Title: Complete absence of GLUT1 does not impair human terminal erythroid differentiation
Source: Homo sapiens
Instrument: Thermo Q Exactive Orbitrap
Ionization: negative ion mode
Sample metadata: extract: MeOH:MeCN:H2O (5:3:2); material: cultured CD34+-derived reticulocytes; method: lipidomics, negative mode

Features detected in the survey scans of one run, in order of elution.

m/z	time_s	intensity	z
313.2386	108	5.9e4	-
315.2540	108	3.7e4	-
222.9518	108	1.3e4	-
299.2229	108	1.2e4	-
407.2439	108	7.7e4	1
307.1588	108	4.1e4	-
309.1533	108	2.8e4	-
317.2123	108	2.2e4	-
468.3525	108	1.5e4	-
325.2388	108	9.6e3	-
183.0656	108	8.0e3	-
339.2540	109	1.1e4	-
465.2856	109	4.5e4	-
467.3491	110	5.7e4	-
243.1964	110	4.3e4	-
407.3278	110	2.1e4	-
319.2278	110	1.9e4	-
470.3236	110	1.9e4	-
211.0973	110	1.0e4	-
489.2496	110	6.4e4	1
197.1540	110	6.0e4	-
775.3703	110	1.7e4	-
350.1256	111	5.6e4	-
483.2752	111	5.6e4	-
525.6652	111	4.7e4	2
618.2787	111	2.6e4	-
347.1508	111	2.3e4	-
285.2072	111	2.3e4	-
219.9771	111	2.1e4	-
158.0812	111	2.0e4	-
299.0263	111	1.8e4	-
237.9729	111	1.5e4	-
175.0868	111	9.1e3	-
201.0763	111	8.9e3	-
598.4439	111	3.1e4	-
348.2756	111	2.1e4	-
251.1650	111	1.6e4	-
601.7824	111	1.4e4	-
1345.3889	112	1.6e4	-
567.2598	112	1.6e4	-
355.2490	112	1.3e4	-
315.1968	112	3.0e4	-
495.2156	112	2.0e4	-
237.9779	112	1.6e4	-
428.8734	112	1.6e4	-
516.2729	112	1.3e4	-
140.0817	112	1.1e4	-
139.0501	112	9.2e3	-
350.2102	112	9.5e4	-
382.1306	112	1.4e4	-
1117.2119	112	1.3e4	-
1157.1678	112	1.1e4	-
169.0610	112	9.4e3	-
257.1550	113	8.0e4	-
321.1742	113	2.7e4	-
513.6651	113	2.4e4	-
379.1560	113	1.7e4	-
179.0705	113	1.6e4	-
585.2864	113	1.6e4	-
922.5667	113	1.5e4	-
365.2330	113	1.5e4	-
376.9875	113	1.1e4	-
213.1240	113	1.1e4	-
430.8705	113	1.0e4	-
227.1398	113	9.6e3	-
244.1553	113	9.3e3	-
240.9246	113	9.1e3	-
217.0864	113	1.7e4	-
227.9895	113	1.2e4	-
377.9855	113	1.1e4	-
185.9105	113	9.9e3	-
382.3073	114	1.1e4	-
567.3330	114	2.7e4	-
501.1345	114	2.5e4	-
291.1967	115	8.0e4	1
467.3014	115	4.2e4	-
235.1701	115	2.6e4	-
250.1559	115	1.1e4	-
136.0392	115	1.1e4	-
363.2545	115	9.5e3	-
305.1761	115	2.8e4	-
473.2010	115	2.2e4	-
208.0974	115	9.2e3	-
177.0912	115	9.0e3	-
835.4285	116	1.9e4	-
239.1398	116	1.6e4	-
244.1553	116	1.1e4	-
225.1605	116	1.1e4	-
1158.1675	116	8.4e3	-
429.3009	116	5.2e4	-
298.0462	116	4.6e4	-
305.2117	116	1.9e4	-
407.2439	116	1.3e4	-
271.1190	116	9.9e3	-
314.0778	117	7.5e4	-
315.0752	117	5.0e4	-
299.0439	117	3.6e4	-
271.9406	117	2.7e4	-
529.2573	117	2.1e4	-
131.0602	117	1.1e4	-
